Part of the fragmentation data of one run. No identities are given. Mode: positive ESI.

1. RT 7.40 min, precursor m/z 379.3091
strong (>30%): 379.3096
medium (5-30%): 107.0841 147.1177 171.0858 175.8164 182.0818 184.0718 252.0455 266.9208 270.2763 279.2051 337.1889 338.2117 362.1491

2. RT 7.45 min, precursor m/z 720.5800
strong (>30%): 184.0725
medium (5-30%): 185.0754 577.5153 578.5172
weak (<5%): 186.0737 579.5372 720.5812

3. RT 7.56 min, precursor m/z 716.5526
strong (>30%): 184.0727
medium (5-30%): 133.0853 177.1096 184.1121 185.0746 577.5170 578.5161
weak (<5%): 92.1133 178.1155 186.0755 265.2513 304.2808 573.4811 575.5026

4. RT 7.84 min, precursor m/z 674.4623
strong (>30%): 184.0740 267.1217 323.1849 433.1887
medium (5-30%): 251.1913 324.1834 415.1740 471.2380 473.2514 489.2443 527.2949 581.2288 629.1942 640.4330

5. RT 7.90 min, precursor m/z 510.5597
strong (>30%): 510.5598
medium (5-30%): 111.1119 184.0770 191.1311 196.1282 231.0971 254.2836 260.0740 268.2944 282.3137 365.8623 451.3317 492.5475 508.5796

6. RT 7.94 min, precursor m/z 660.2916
strong (>30%): 117.0863 155.0827 165.0839 184.0769 203.2213 204.0836 319.2434 338.0290 347.2894 348.2580 365.2994 494.9116 520.5145 660.2917

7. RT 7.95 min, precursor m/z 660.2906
strong (>30%): 502.5065 520.5050 660.2895
medium (5-30%): 184.0725 187.0584 212.1301 271.1009 280.2695 301.2061 329.2516 521.5191 582.2755 602.2787 644.4883

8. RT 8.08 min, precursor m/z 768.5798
strong (>30%): 184.0727
medium (5-30%): 119.0876 137.9116 146.9780 185.0791 186.0752 203.1108 204.0829 267.2782 389.3408 627.5380 628.5323 766.5482 768.5750

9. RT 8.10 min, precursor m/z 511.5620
strong (>30%): 133.0846 254.2815 511.5625
medium (5-30%): 121.0707 235.9629 252.0798 258.2809 259.2871 282.3105 377.2951 492.5473 508.1947 508.5792 509.5798

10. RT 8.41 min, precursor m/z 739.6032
strong (>30%): 184.0712 185.0755
medium (5-30%): 98.9807 149.0239 164.0078 186.0756 381.2957 382.2995 494.5540 496.5807 599.4927 600.4884 601.5143 683.5203

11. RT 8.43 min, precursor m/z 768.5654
strong (>30%): 184.0716 627.5349
medium (5-30%): 125.0022 146.9811 185.0750 186.0784 341.3090 385.2764 623.5003 624.5049 625.5107 626.5132 723.5053 766.5154

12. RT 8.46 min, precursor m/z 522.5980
strong (>30%): 522.5964
medium (5-30%): 98.9849 132.1036 133.0902 134.0896 141.1265 181.1255 184.0723 186.2414 239.1506 337.3656 450.4759 481.5178 507.2481

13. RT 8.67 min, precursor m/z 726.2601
strong (>30%): 184.0736 683.2332 685.2303
medium (5-30%): 138.0565 145.1044 199.0212 337.2766 339.2901 528.3970 542.4935 666.4861 667.4854 684.2333 686.2430

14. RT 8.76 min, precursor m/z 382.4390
strong (>30%): 382.4416
medium (5-30%): 111.0471 155.1063 158.1903 163.1107 184.0729 198.9820 214.2518 235.2496 242.2803 251.0717 252.0806 272.2903 323.3864

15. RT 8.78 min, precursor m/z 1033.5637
strong (>30%): 413.2637 414.2712 494.5641 643.2902 644.2828
medium (5-30%): 184.0729 351.3271 394.3176 411.3130 415.3157 496.5737 621.3046 622.3516 984.7603

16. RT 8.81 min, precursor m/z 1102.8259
strong (>30%): 480.5110 482.5265
medium (5-30%): 184.0739 477.3140 479.3306 481.2757 481.5130 481.8472 483.5326 484.4377 484.5385 621.3182 757.5411 804.6469

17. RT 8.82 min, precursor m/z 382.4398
strong (>30%): 382.4413
medium (5-30%): 105.0717 107.0225 114.0902 130.1593 145.0995 147.1106 157.0995 184.0730 211.1352 251.0463 270.3122 281.1752 380.7481

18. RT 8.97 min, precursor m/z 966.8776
strong (>30%): 494.5667 495.5682
medium (5-30%): 473.3159 474.3218 495.2985 496.3069 496.5791
weak (<5%): 184.0714 345.2717 350.2650 417.2539 496.4077 496.5406 643.2886

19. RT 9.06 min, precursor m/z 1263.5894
strong (>30%): 621.3095 622.3095 643.2909
medium (5-30%): 623.3182 643.3674 644.2960 645.2908 743.8110 756.5402 758.5641 782.5588 786.6103 809.5768 813.6372

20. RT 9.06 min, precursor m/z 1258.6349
strong (>30%): 621.3102 622.3057 638.3364
medium (5-30%): 156.1365 621.3641 623.3097 643.2898 704.5981 748.6176 750.5160 761.6142 762.7036 797.5352 808.5478

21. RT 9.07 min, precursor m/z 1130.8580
strong (>30%): 510.5573
medium (5-30%): 125.0709 245.1378 489.4782 494.5663 508.5901 511.5572 620.4429 633.6135 759.5503 760.5756 761.5854 780.5220 808.5561

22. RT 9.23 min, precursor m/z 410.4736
strong (>30%): 410.4719
medium (5-30%): 107.0887 124.9982 149.1289 156.9805 158.1883 182.1597 184.0746 186.0815 186.2219 214.2554 242.2780 264.2703 368.4005

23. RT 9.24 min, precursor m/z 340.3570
strong (>30%): 284.2924 340.3548
medium (5-30%): 116.0627 121.1039 130.1208 133.0669 142.1576 158.1553 182.1940 184.0698 224.0594 264.2709 285.2989 296.1492

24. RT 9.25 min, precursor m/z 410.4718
strong (>30%): 410.4705
medium (5-30%): 95.0883 117.0714 118.0845 133.1059 165.1199 182.0974 184.0731 225.1438 242.2958 246.2414 264.2620 361.9681 377.1728

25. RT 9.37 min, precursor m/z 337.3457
strong (>30%): 95.0881 109.0660 116.1056 129.1115 130.1276 225.1646 269.2940 280.1597 281.1554 284.2939 296.3169 321.2736 327.0356 335.2867

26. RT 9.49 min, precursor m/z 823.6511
strong (>30%): 184.0734 185.0752
medium (5-30%): 153.9808 286.3015 339.2913 403.3099 435.2853 482.5350 483.5262 494.5627 495.5617 683.5802 764.6822 823.6464

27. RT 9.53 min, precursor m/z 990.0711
strong (>30%): 510.5616
medium (5-30%): 132.1004 133.0834 318.1823 447.3344 454.5071 455.3047 494.5667 495.5660 508.5800 509.5909 511.3757 511.5642 513.2114

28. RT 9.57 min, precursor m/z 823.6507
strong (>30%): 184.0736
medium (5-30%): 164.0105 186.0785 289.1310 380.3649 405.3211 413.2636 483.5287 494.5586 536.5718 537.5853 640.6014 764.5940 823.6529

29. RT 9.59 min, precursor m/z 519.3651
strong (>30%): 519.3613
medium (5-30%): 103.0562 120.0868 147.0891 165.1276 182.0519 183.1397 255.1577 256.2989 264.2693 407.2416 464.1882 480.5164 480.5749

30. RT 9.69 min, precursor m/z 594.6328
strong (>30%): 264.2683 265.2722
medium (5-30%): 107.0930 111.0832 115.1293 137.0943 150.1333 252.2665 254.2893 282.2819 282.3085 311.3025 481.5058 497.2818

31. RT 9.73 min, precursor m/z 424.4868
strong (>30%): 424.4836
medium (5-30%): 112.1157 133.1034 149.1355 185.1491 226.2537 254.2847 257.3019 264.2677 270.3385 379.3567 404.1844 408.4530 422.4711

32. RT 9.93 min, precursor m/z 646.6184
strong (>30%): 264.2676
medium (5-30%): 121.1042 124.0847 125.0731 129.1073 172.1333 182.0871 209.0786 252.2639 253.0721 265.2698 282.2784 461.3755 644.5942

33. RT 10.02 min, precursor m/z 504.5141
strong (>30%): 504.5177
medium (5-30%): 152.1535 155.0086 191.0293 208.1362 266.2424 293.3300 294.2807 457.3478 459.3317 465.4262 487.4578 490.5216 501.4756

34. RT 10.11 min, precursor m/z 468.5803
strong (>30%): 191.2055 198.2499 202.9988 203.9090 231.2424 240.2935 244.2958 247.2731 254.3201 258.3116 268.3275 272.3362 296.3685 346.0567

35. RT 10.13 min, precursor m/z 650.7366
strong (>30%): 264.3047
medium (5-30%): 195.1505 211.2329 247.2769 252.3038 262.1411 265.3084 282.3172 283.3175 284.3372 292.3417 633.7338 647.5828
weak (<5%): 648.6915

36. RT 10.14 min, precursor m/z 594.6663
strong (>30%): 264.3048
medium (5-30%): 236.2695 252.3036 254.3196 265.3078 268.3336 282.3190 282.3542 283.3217 284.3321 314.3160 524.1528 591.5591 592.5652

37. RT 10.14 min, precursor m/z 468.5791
strong (>30%): 118.0990 133.0802 191.2159 206.9199 228.2701 254.3183 255.3143 268.3304 324.1546 389.4080 430.9821 448.4773 466.3978 466.5500

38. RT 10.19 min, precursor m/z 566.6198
strong (>30%): 255.2849 264.2680 282.2810 282.3124 284.2913
medium (5-30%): 250.1435 256.2638 283.3173 285.2906 286.3123 510.5623 511.5720 520.5798 521.5764

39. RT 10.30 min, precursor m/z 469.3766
strong (>30%): 113.0903 226.2499 227.2551 240.2616 244.2577 254.2813 259.2542 266.2493 286.3154 288.1816 380.4212 450.5021 451.5065 467.5356

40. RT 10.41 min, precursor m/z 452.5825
strong (>30%): 198.2486 226.2873 254.3183 410.4924
medium (5-30%): 109.1212 169.1065 210.1242 230.2810 253.1248 255.1753 270.3190 292.3486 347.1410 359.3095

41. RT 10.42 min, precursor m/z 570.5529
strong (>30%): 124.1048 181.0753
medium (5-30%): 109.0776 125.1012 126.1006 132.1246 137.0799 182.0762 199.0846 238.2905 258.3161 336.4044 398.3294 568.5396

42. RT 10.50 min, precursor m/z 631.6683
strong (>30%): 631.6675
medium (5-30%): 111.1246 152.1991 293.2941 303.3065 313.3600 319.3098 335.3636 375.1547 405.4433 575.6898 628.7563 629.6764 629.7141

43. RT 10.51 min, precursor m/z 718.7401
strong (>30%): 184.1224 575.6610 576.6695 577.6781 578.6876 717.0063
medium (5-30%): 213.1817 239.3038 313.3622 335.3123 337.3647 518.5616 605.7285 716.8521

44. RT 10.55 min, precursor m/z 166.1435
strong (>30%): 124.1205
medium (5-30%): 49.9238 64.0054 88.9462 98.1146 107.0903 108.0941 111.1183 121.1163 122.1204 123.1141 125.1235 149.1342 150.1069

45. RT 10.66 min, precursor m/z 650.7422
strong (>30%): 264.3083
medium (5-30%): 107.1007 252.3053 265.3104 282.3215 632.7320 647.7339 648.8264
weak (<5%): 109.1192 110.0837 247.2878 292.3416 538.6678 648.7297

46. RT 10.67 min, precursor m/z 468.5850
strong (>30%): 97.0788 98.1137 118.1047 123.1326 191.0890 237.1097 240.3056 244.2958 258.3190 278.3356 308.3777 311.3557 449.3293 452.5123

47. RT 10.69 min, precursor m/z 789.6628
strong (>30%): 184.0988 789.6622
medium (5-30%): 164.0314 185.1018 261.1162 280.1358 297.1325 511.6227 522.6718 523.6804 538.6656 650.6172 786.7216 787.7005

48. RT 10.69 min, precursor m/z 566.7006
strong (>30%): 264.3047 284.3351 564.5983
medium (5-30%): 97.0818 256.2988 282.3194 312.3726 520.6508 522.6335 525.5208 563.6217 564.6808 564.7205 566.7023

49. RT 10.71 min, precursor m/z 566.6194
strong (>30%): 282.3127 284.2943 564.5138
medium (5-30%): 125.0579 254.2811 256.2575 264.2675 268.2946 282.2792 285.3009 520.5801 524.6434 564.6434 566.6215

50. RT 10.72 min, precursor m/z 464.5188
strong (>30%): 464.5226
medium (5-30%): 96.0054 124.0905 174.1339 200.2431 208.1651 238.2532 242.2834 270.3128 272.2937 424.3156 424.4590 427.2731 462.4659

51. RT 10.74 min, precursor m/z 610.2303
strong (>30%): 282.3350 299.0818 355.0960
medium (5-30%): 149.0541 267.0205 269.3202 281.0704 283.3403 286.3296 303.0367 326.9891 356.0995 357.0961 606.7293

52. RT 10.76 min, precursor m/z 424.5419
strong (>30%): 143.1143 200.2410 201.2525 228.2802 256.3244 257.3234 258.3091 298.3727 308.7742
medium (5-30%): 170.1881 240.9728 270.3384 294.3479 328.7983

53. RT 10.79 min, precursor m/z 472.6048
strong (>30%): 113.1250 119.1122 124.1459 150.1312 163.1820 179.1530 215.0336 249.0280 326.3376 357.6951 369.4461 413.4716 427.9225 429.4219

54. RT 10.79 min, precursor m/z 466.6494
strong (>30%): 112.1460 122.1032 190.1578 198.2304 200.2519 202.1148 203.1166 279.2223 285.2038 296.0454 327.3835 335.4070 423.2021 464.4499

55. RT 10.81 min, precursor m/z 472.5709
strong (>30%): 472.5719
medium (5-30%): 97.0481 137.0811 181.1630 213.1628 264.1831 316.0224 372.4412 403.1111 424.5209 427.7651 429.4526 442.7789
weak (<5%): 213.0496

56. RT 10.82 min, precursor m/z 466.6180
strong (>30%): 96.1064 97.1206 126.0985 155.1728 171.1481 244.1284 256.3068 287.2220 380.9023 428.2793 463.8403 464.1433 464.6531 464.6831

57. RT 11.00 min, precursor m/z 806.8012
strong (>30%): 143.1242 144.1562
medium (5-30%): 101.1024 140.1297 140.1554 141.1163 141.1453 142.1424 144.1268 145.1784 146.1194 147.1348 148.1318 184.1287

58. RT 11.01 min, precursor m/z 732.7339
strong (>30%): 184.1287 687.6522 688.6567
medium (5-30%): 153.1164 489.4355 551.4969 552.5054 564.6893 592.7428 607.5795 607.6566 663.6595 686.6441 689.6614

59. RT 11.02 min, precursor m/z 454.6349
strong (>30%): 452.6533
medium (5-30%): 135.1587 139.1165 141.9541 202.8553 253.8329 329.2308 366.3499 376.9472 451.2697 451.7260 452.8676
weak (<5%): 100.1355 449.0299

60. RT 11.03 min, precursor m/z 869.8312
strong (>30%): 207.1854
medium (5-30%): 150.1106 165.1610 204.1810 206.1900 208.1700 209.1668
weak (<5%): 149.1165 186.0315 204.2060 205.1682 207.1499 210.1696 560.6695

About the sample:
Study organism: Pseudomonas aeruginosa group
MS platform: maXis
Sample: setting: pH 7; material: sputum culture in artificial CF medium
Study: WinCF pH Experiments
Keywords: cystic fibrosis
